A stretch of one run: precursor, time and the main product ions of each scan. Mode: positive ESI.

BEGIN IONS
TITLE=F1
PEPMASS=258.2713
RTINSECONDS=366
258.2717 999
256.2662 66
254.9426 51
252.9423 87
241.2601 67
240.2514 63
239.9234 90
236.9670 57
235.9295 63
234.9402 52
229.9003 68
229.0622 57
220.0999 52
218.9223 112
216.8903 76
215.9271 68
213.9167 55
212.7656 72
209.0659 56
198.9120 75
194.9387 71
194.9026 60
194.1947 91
193.9780 54
190.9193 59
188.0672 71
185.9199 63
175.0562 66
158.9229 63
157.1024 54
144.0580 155
130.0050 59
116.9178 62
83.9426 63
83.9006 63
END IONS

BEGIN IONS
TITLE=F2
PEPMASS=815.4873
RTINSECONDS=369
815.4846 999
812.5380 73
794.1150 75
788.7504 79
723.7451 91
716.1726 70
711.6419 73
640.7028 75
616.7647 83
616.7153 81
579.7481 83
552.3479 91
504.7463 73
466.7410 99
464.9926 72
404.7650 117
371.1424 70
322.8817 73
313.9642 83
301.1414 72
287.1340 115
200.1021 83
164.1059 72
158.9560 70
END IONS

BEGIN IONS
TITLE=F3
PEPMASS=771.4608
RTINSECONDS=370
771.4672 999
769.3643 45
767.5215 46
742.9968 56
738.1061 45
733.3663 49
721.0330 46
718.3740 45
691.9499 53
690.0507 46
662.8401 54
661.7082 56
660.2244 66
630.6620 60
593.6813 50
592.5797 55
582.4012 61
553.6584 55
541.5448 54
525.0818 45
490.8170 46
481.2781 53
463.7960 50
459.8355 60
379.2690 45
326.2450 45
229.9848 63
203.1287 69
158.9546 55
END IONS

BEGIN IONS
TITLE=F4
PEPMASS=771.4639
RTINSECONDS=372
771.4678 999
768.4813 101
761.0345 64
733.1884 72
726.6929 73
704.5928 64
698.2728 64
694.6539 75
685.3586 99
674.7708 64
674.7191 68
670.8165 68
664.2192 66
645.3864 88
639.4037 72
636.7041 77
619.6794 77
535.8032 103
516.7419 103
486.3343 84
439.5322 72
388.2635 72
363.2480 68
248.1718 99
END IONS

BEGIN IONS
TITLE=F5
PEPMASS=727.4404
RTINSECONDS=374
727.4395 999
698.9146 60
678.2546 53
676.3486 60
674.8380 53
649.2448 86
643.7492 53
641.6755 66
626.7595 65
621.1914 75
619.8033 69
615.9939 56
604.2448 77
602.6998 52
590.2103 73
581.6666 55
574.7321 72
566.2942 79
556.6971 53
536.4483 59
514.7442 53
498.2437 63
496.3175 62
491.2713 72
455.8282 62
448.3340 53
443.5344 52
343.8243 55
301.1691 53
297.7285 53
273.1226 62
271.1382 66
213.1025 59
206.0637 70
199.0927 57
135.0465 60
END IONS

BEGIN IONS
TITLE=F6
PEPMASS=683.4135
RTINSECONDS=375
683.4120 999
664.7476 83
662.4098 87
654.7740 85
645.5380 94
630.3121 117
624.2856 89
623.2914 113
622.5712 102
617.7833 91
611.1823 87
589.5845 111
581.8716 100
580.7885 108
580.0740 102
574.9373 89
567.2229 104
566.7016 89
566.2468 121
564.8364 98
559.2499 89
550.7447 130
544.8057 94
538.7925 83
536.3376 128
521.7488 91
478.2571 100
464.7866 100
459.4600 115
406.4324 104
380.1260 121
238.9226 87
185.1175 96
172.8812 85
144.0322 87
135.0547 117
END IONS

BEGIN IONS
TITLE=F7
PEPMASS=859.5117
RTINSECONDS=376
859.5154 999
843.6181 73
811.4726 61
806.1569 68
735.2323 82
727.4297 44
723.6445 63
680.6929 65
679.2087 95
621.7322 70
619.6943 87
563.3002 80
562.7760 126
511.2552 88
490.9978 68
457.3720 66
452.8120 65
448.8356 59
247.1976 73
145.0396 68
131.0601 68
END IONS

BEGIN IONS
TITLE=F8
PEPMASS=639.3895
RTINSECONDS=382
639.3875 999
628.1654 98
623.0679 59
619.6893 64
616.5720 71
598.2325 58
592.7299 61
586.2596 56
561.7424 71
534.1735 91
525.9852 68
525.1046 98
523.7783 56
522.7493 73
516.7510 64
502.8254 77
486.7908 65
485.2552 73
470.7612 85
407.0425 54
388.8755 61
347.1425 71
336.3553 95
335.2429 71
305.0916 54
303.1445 54
301.1297 124
294.1779 67
290.3264 92
227.1174 59
186.0855 61
158.9560 54
157.0746 64
156.0611 65
121.0053 103
107.0858 94
END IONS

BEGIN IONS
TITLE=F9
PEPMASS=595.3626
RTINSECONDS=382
595.3657 999
592.8655 79
590.9851 51
586.7753 85
550.7447 81
509.2728 89
497.1292 123
497.0449 77
488.2894 74
456.8826 87
446.4270 132
446.2756 79
392.8299 136
380.3860 81
366.8719 87
338.9006 81
326.2414 77
313.1818 104
301.1276 225
243.1030 83
186.0773 85
END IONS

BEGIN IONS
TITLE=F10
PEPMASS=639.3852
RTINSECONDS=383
639.3885 999
637.4727 58
622.0300 54
569.7521 68
568.5082 64
567.2888 64
561.3793 60
556.2558 55
555.1392 65
553.2582 71
541.1327 55
538.7186 53
532.2341 59
528.2927 53
523.9559 73
503.7720 72
496.2909 65
494.4525 92
492.7988 56
482.8774 55
460.3008 64
421.1114 53
392.8338 100
375.1446 55
369.8284 67
342.2024 55
302.1335 80
301.1397 63
277.1355 65
225.7607 58
215.0914 54
201.1310 62
183.0948 65
171.0672 54
164.9203 65
123.0036 54
END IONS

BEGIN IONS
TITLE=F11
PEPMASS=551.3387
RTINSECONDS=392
551.3378 999
549.5496 45
548.3885 46
546.0234 50
529.9409 56
498.9547 58
493.7712 63
492.5381 45
479.2412 55
472.4642 55
466.2423 47
465.8341 81
465.2307 44
464.8553 78
448.9621 49
439.7283 49
425.2009 44
386.8921 51
321.2067 72
311.1564 67
297.1415 55
156.0784 58
127.0268 71
END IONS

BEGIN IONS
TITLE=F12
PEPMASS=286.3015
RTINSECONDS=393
286.3028 999
284.2887 224
284.1552 145
282.2948 62
282.0876 69
279.1171 79
268.2913 73
260.9101 80
259.0424 74
244.9264 62
240.2164 60
239.9419 84
238.9010 68
234.9340 84
226.9195 60
226.8805 77
219.1030 60
211.9361 68
210.9088 77
207.8963 71
203.1769 62
194.9008 74
193.8454 74
191.9353 76
189.0394 62
185.0823 65
177.0247 80
163.0267 66
158.0614 66
152.0592 96
145.9254 68
127.1412 87
113.0551 60
110.0283 65
104.9974 69
75.9928 90
END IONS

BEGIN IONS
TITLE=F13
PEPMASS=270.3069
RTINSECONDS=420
270.3097 999
267.1190 63
236.0854 89
230.2143 66
229.0200 75
187.8762 116
184.0728 136
178.0536 104
173.0775 79
159.0643 93
140.9580 68
52.9909 68
END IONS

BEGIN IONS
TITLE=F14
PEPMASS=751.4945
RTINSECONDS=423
751.4935 999
747.5880 50
747.5409 49
747.4138 48
747.2669 57
715.8531 48
703.0193 42
692.7144 52
686.6827 46
686.1352 64
685.0356 50
664.9888 42
658.2212 44
638.8351 65
632.2874 44
621.4593 46
607.0366 71
604.7537 61
592.7638 58
563.2576 43
549.1391 63
528.7640 57
504.3082 67
460.8774 63
425.0290 45
379.2302 44
376.3212 57
376.2864 38
351.1738 45
290.8931 60
158.9660 50
135.0601 54
END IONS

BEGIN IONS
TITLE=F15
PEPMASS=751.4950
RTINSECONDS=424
751.4932 999
749.8316 33
749.3358 61
748.5737 33
718.3100 34
678.0577 39
659.2173 33
655.1815 48
644.6888 61
633.6343 35
618.2286 46
605.2432 38
600.4592 35
589.3477 47
584.7618 54
581.0139 33
577.6224 54
563.2341 34
561.7943 40
557.9375 36
554.7407 44
551.4315 44
549.2418 38
528.6130 45
520.8127 34
494.7889 34
491.4786 61
477.8437 41
475.8185 50
464.3276 33
449.8185 47
444.7801 36
376.2980 37
187.0914 44
123.0742 44
99.1188 41
END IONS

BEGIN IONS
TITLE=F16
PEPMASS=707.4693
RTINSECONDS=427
707.4672 999
704.9250 64
649.0319 56
641.4335 72
624.7283 56
620.5071 60
606.2180 77
600.9177 56
597.2447 71
574.7512 56
572.6394 98
560.2952 71
556.2183 77
539.7493 82
537.3660 92
505.2875 60
472.8276 64
468.3461 58
445.6578 58
377.3102 64
334.2475 71
216.1026 74
188.0972 92
179.0855 64
END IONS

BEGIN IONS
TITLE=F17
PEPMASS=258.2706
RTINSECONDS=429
258.2698 999
256.2579 122
252.9387 62
248.9311 64
239.8618 65
238.9257 75
238.0558 69
236.9406 50
234.9356 127
205.9837 60
200.9174 87
200.9019 77
198.9045 62
187.1867 77
186.9090 62
176.7944 62
175.0555 89
144.0578 74
105.0300 70
59.9884 64
END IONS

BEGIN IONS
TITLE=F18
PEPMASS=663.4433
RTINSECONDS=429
663.4406 999
638.4227 56
611.9501 58
608.7393 62
607.3807 42
585.2095 45
581.4169 73
575.8062 65
573.2873 56
568.8878 50
545.9908 48
532.7577 46
519.2468 55
496.2820 52
496.2470 45
495.2486 55
489.2706 56
439.1837 43
428.2231 53
421.3238 47
410.1281 58
377.2948 61
376.3012 153
375.7924 84
374.2431 68
351.1253 67
349.1739 74
335.2065 55
334.2630 68
158.9535 43
END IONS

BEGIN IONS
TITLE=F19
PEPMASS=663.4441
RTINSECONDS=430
663.4447 999
643.4260 58
634.9677 47
613.3294 51
611.1823 49
599.7181 47
598.6219 50
596.2432 79
585.1902 50
575.8013 59
574.2455 54
548.8033 50
517.6608 50
506.8052 47
498.7858 68
495.2428 47
481.2563 46
478.2266 46
468.8028 52
452.9391 54
443.8373 47
439.2015 64
439.1609 55
437.1945 52
430.8341 59
382.7614 63
380.8481 64
379.3038 52
344.4224 50
342.0331 50
337.2136 52
334.2570 51
308.7212 55
288.9817 64
167.9707 62
115.9578 74
END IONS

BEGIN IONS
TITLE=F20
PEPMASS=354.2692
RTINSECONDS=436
354.2679 999
335.2857 56
333.0528 37
331.2791 33
327.2523 30
323.8731 35
317.8731 33
316.2146 39
313.3791 33
282.3149 35
274.2902 37
254.2789 32
242.1375 54
235.1254 31
230.9335 36
228.1323 28
225.1780 35
222.9169 35
220.1029 31
214.1084 31
213.1548 31
206.9589 30
200.0993 31
194.9053 29
186.0866 52
173.0767 84
172.0703 108
171.8099 32
159.0619 195
155.8001 28
140.9060 39
135.1125 37
135.0755 29
123.8504 34
121.0863 31
99.0495 28
END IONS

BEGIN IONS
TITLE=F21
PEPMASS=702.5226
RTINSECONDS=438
702.5304 999
689.6900 476
685.4941 440
660.6898 488
632.9532 452
621.9903 571
604.2154 416
600.2251 500
586.3656 464
580.2418 440
555.9085 523
551.7540 535
526.7431 416
503.1200 416
456.8061 606
455.8537 440
438.2313 440
419.3040 488
392.3054 428
377.3106 535
377.2523 428
376.3052 571
375.4337 416
375.3065 773
374.2805 547
359.2949 476
354.2742 737
348.2791 833
263.9828 452
248.9091 440
242.8951 583
221.1908 701
END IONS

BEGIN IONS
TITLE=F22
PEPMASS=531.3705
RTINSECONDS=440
531.3704 999
529.1409 35
526.9624 31
517.8328 31
507.8049 40
488.5005 39
483.2143 41
462.6694 37
457.4231 31
441.7798 29
432.8317 34
429.2905 35
412.8330 30
406.4926 34
381.1900 58
376.2980 32
370.8779 31
360.3482 44
351.8791 39
346.1531 29
345.3538 31
344.0974 40
331.0472 44
328.8889 38
325.1459 34
321.0284 35
315.8254 44
250.1761 27
249.1384 41
240.2318 35
213.0705 34
195.0276 44
END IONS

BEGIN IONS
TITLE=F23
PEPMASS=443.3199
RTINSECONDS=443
443.3213 999
441.2697 47
408.4933 62
401.2169 58
398.8804 68
376.2903 60
367.9096 84
366.8109 68
357.9268 78
348.2113 68
327.2019 57
324.9844 60
323.8373 75
305.3663 76
261.1448 89
220.9186 62
191.0650 62
151.0179 68
135.0917 76
122.0958 81
92.9485 73
END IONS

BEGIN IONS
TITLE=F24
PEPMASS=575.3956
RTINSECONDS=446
575.3938 999
573.5542 19
573.1824 23
562.4408 20
556.0634 23
553.4664 22
531.1786 28
530.9814 29
520.4493 23
499.0574 22
481.0561 25
471.7636 23
463.0232 21
462.2799 20
460.3264 24
452.8417 19
451.9993 26
439.4904 27
432.4467 20
430.5037 28
428.8370 22
421.7774 19
412.3358 21
409.2902 20
393.2915 20
392.2936 22
364.8581 21
363.8096 19
339.7328 19
328.0989 22
324.8553 20
319.0558 19
306.1354 25
247.0005 20
235.1079 24
215.0126 20
END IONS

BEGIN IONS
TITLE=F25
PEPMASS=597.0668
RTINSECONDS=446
597.0661 999
594.9318 76
593.8837 92
590.0002 70
565.7402 72
548.3486 56
536.0381 96
508.7427 97
505.3143 74
479.4722 129
447.7863 84
395.3981 103
374.2970 84
337.1405 76
325.8640 109
318.2316 80
315.2739 76
295.8530 74
295.6990 103
258.7671 82
233.9736 82
177.1015 90
END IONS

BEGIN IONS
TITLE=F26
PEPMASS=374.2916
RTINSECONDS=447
374.2899 999
372.3472 98
372.2744 57
372.2437 50
363.2594 63
355.2546 52
353.9242 82
342.9391 69
331.9387 66
311.8765 75
295.3013 55
295.1790 53
294.1404 59
285.9212 77
283.9827 60
275.8978 65
272.8878 56
262.2814 70
251.1088 55
206.8874 72
195.1138 56
171.1115 65
144.0537 85
133.0820 66
END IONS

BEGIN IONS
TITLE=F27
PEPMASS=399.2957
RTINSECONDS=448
399.2952 999
396.3009 28
384.8708 27
358.9592 29
352.3044 26
351.7260 28
320.8857 27
320.1019 28
310.3073 38
309.7326 28
308.0397 30
300.8928 28
287.2959 26
286.3019 104
285.1074 36
276.8474 36
272.8779 34
258.1815 27
253.1250 26
251.2129 26
233.2014 26
227.0154 30
217.0955 30
216.8845 34
216.1231 26
214.0070 26
191.7699 34
191.2026 32
185.0660 28
180.9467 33
156.1356 31
149.1041 46
144.0633 30
113.0762 34
110.9404 36
79.0240 30
END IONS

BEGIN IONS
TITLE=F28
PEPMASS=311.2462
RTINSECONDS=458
311.2457 999
309.2177 43
309.1708 38
309.1087 30
296.8020 38
295.3089 44
292.8856 63
290.8761 115
285.3191 38
285.1611 51
283.1549 47
280.7687 47
278.2101 47
273.8717 53
272.3029 43
267.1548 50
264.2965 43
250.8812 31
232.9279 60
230.0844 37
217.8469 47
212.0288 37
202.9444 60
170.0639 44
155.9144 46
154.9046 48
142.0138 50
135.0732 58
121.0994 48
END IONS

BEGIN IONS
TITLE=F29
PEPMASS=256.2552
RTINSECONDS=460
256.2545 999
253.9553 64
239.9265 67
236.9088 98
234.9324 55
233.9283 65
223.1249 73
217.9132 56
216.9271 69
215.9124 64
214.9047 73
213.9167 65
205.1448 75
200.9081 72
198.9089 61
194.0727 86
193.8952 59
188.2146 62
179.9068 86
178.9044 56
152.1377 70
144.0583 170
143.0046 64
135.1085 86
78.0258 65
END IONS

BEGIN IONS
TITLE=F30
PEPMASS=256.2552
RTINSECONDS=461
256.2544 999
247.9273 69
236.9271 50
231.1211 55
227.1234 65
217.9142 62
216.9264 71
213.9953 54
213.9192 51
212.0839 54
206.1066 57
205.0849 78
200.9137 50
190.9247 64
189.0046 56
186.1259 64
182.1591 55
177.8412 56
175.0284 47
171.0256 59
170.9553 49
169.0092 52
165.8931 46
160.9041 52
158.9284 50
145.1019 70
144.0590 166
135.0500 50
122.8336 49
121.0994 51
116.1165 69
112.9725 67
111.1144 55
109.0991 51
82.9608 50
81.0324 57
END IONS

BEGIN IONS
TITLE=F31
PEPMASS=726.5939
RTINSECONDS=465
723.5844 44
723.4452 40
722.4938 150
708.8414 45
692.8558 48
686.4243 76
655.7063 45
641.0151 46
635.6950 61
612.1617 47
590.3725 57
575.2189 45
567.8392 47
560.4742 40
555.7912 47
555.1016 42
537.7028 44
535.8814 42
437.1825 85
417.2485 54
378.9395 43
376.2872 101
375.2963 444
374.4202 45
374.2926 999
372.8314 43
352.6822 44
352.2749 54
345.8792 42
344.9101 39
342.2834 50
342.2503 41
336.2348 41
309.6871 44
291.0424 45
237.8747 52
END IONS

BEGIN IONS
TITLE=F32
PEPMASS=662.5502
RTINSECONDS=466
619.5010 67
607.4387 51
522.7994 55
516.8498 41
495.2273 53
490.7641 56
439.1872 98
390.2543 116
383.1197 58
378.3269 62
377.6776 46
376.2979 56
376.2633 66
375.2933 409
374.3629 47
374.2929 999
372.2579 56
343.7947 70
318.9883 56
317.8802 50
313.1008 55
312.2448 84
311.2393 86
307.2193 47
307.1007 53
255.0983 47
228.8845 51
215.0156 47
179.1015 57
150.9812 70
105.0279 50
END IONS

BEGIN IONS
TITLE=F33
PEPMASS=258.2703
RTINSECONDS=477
258.2700 999
256.2577 426
256.1644 81
256.0561 93
255.1047 71
253.9267 91
250.8629 89
245.1679 81
243.0161 97
241.1581 93
239.2211 75
239.1749 85
236.1405 127
234.9370 206
216.9160 159
216.8317 153
215.1060 93
200.0655 81
198.9111 109
194.9165 129
190.1308 77
179.9255 123
176.0621 77
175.0653 182
173.9662 83
172.1597 109
147.0624 71
144.0588 180
118.1283 79
101.9424 91
64.0491 75
END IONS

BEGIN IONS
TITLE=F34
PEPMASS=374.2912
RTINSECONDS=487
374.2922 999
372.3704 50
372.3417 32
372.2897 42
355.9039 35
353.3890 51
353.2169 52
345.7163 34
330.2004 42
311.1656 35
292.9129 39
285.0771 42
283.2487 43
281.7834 33
276.1391 39
267.9198 44
263.0426 33
260.8715 37
229.9154 47
225.7607 36
152.1451 36
129.8576 34
END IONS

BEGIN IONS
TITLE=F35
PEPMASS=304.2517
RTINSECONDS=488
304.2520 999
302.7432 79
302.1231 60
294.0619 71
290.1569 63
281.9539 54
270.9154 74
247.2070 53
246.1973 70
240.0499 76
234.0714 51
229.8611 61
224.8317 56
209.8666 66
194.9081 60
191.0953 60
175.0600 66
172.9335 53
159.0990 69
END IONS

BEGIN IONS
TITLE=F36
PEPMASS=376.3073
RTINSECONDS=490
376.3061 999
374.2863 242
374.2450 41
365.1433 55
355.3634 58
342.1987 41
313.1924 41
311.1846 135
310.8194 52
308.9310 55
300.2234 51
294.2018 51
293.9971 42
293.1646 43
282.8234 43
280.1954 52
278.9010 52
264.9505 44
263.1136 50
246.8410 57
232.9128 61
219.9848 42
198.8793 45
175.1443 43
168.9238 74
166.8042 40
152.0494 49
148.0294 42
147.1141 58
143.1165 48
122.0936 46
115.0509 69
100.0742 52
51.9229 48
END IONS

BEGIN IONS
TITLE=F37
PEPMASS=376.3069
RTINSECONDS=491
376.3069 999
374.2914 192
374.2208 46
365.1310 63
362.9522 47
354.8834 53
353.0598 67
348.9731 45
344.0014 43
342.4160 58
342.0073 48
334.8968 51
329.2175 60
326.8960 52
325.2177 48
324.8875 71
315.1608 66
311.1739 77
300.2052 52
293.1757 76
290.8761 51
287.8326 43
275.7722 47
240.2472 45
225.2735 50
207.9077 53
201.0068 57
133.0912 52
122.0518 46
107.0446 57
96.0869 63
END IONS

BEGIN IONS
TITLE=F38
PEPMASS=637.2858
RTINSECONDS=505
637.2833 810
583.2258 127
582.2334 174
581.2236 217
527.1741 90
526.1644 131
525.1612 627
511.1561 120
469.0961 110
456.8188 95
401.0457 92
394.0765 196
393.0746 872
390.8482 93
386.8373 92
371.7177 101
339.0068 108
338.0163 246
337.0126 999
333.2255 217
330.2647 372
312.2878 108
295.0999 265
283.1026 99
242.1637 110
239.0381 125
159.0776 88
154.1104 101
151.0081 129
147.1119 463
146.1033 93
135.0431 101
133.1050 90
131.0783 92
105.0667 99
88.0638 97
END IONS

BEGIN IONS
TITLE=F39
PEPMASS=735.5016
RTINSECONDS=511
735.5016 999
731.5671 89
695.3674 56
687.0060 54
686.7922 50
674.7087 46
662.5173 53
658.9976 52
654.2088 50
651.1885 46
611.8417 61
597.4830 60
596.4473 69
595.8544 52
562.2756 48
522.7857 60
505.3098 65
470.8433 56
449.3628 61
369.8169 70
341.9337 53
333.9287 65
331.8009 57
315.0054 46
291.2733 52
184.0590 53
181.1101 54
148.0730 53
99.0526 58
END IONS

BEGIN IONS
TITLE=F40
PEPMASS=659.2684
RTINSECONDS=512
659.2657 999
657.3738 39
646.6763 37
638.2568 35
629.3831 38
607.3602 48
589.1110 35
584.2518 36
579.1684 35
563.7820 46
557.2090 38
555.2611 36
554.7641 35
550.2310 51
533.7366 52
495.2547 104
495.1830 34
491.6992 38
486.3430 38
457.8062 40
439.1882 56
419.8259 44
400.8305 41
385.0427 37
383.1405 52
374.8748 50
372.8621 38
350.2470 39
338.0291 73
309.1165 35
295.1106 45
284.9225 38
211.0851 37
171.0854 36
131.9548 35
101.0662 35
END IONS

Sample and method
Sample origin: Pseudomonas aeruginosa and Staphylococcus aureus
Mass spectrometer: maXis
Preparation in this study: Ethyl acetate extraction of cultures; LC-MS on a maXis qTOF instrument.
Treatment: co-culture
Extract: ethyl acetate
Genotype: agrC mutant (S. aureus)
Dataset: Extractions of P. aeruginosa CF and S. aureus JE2 interactions
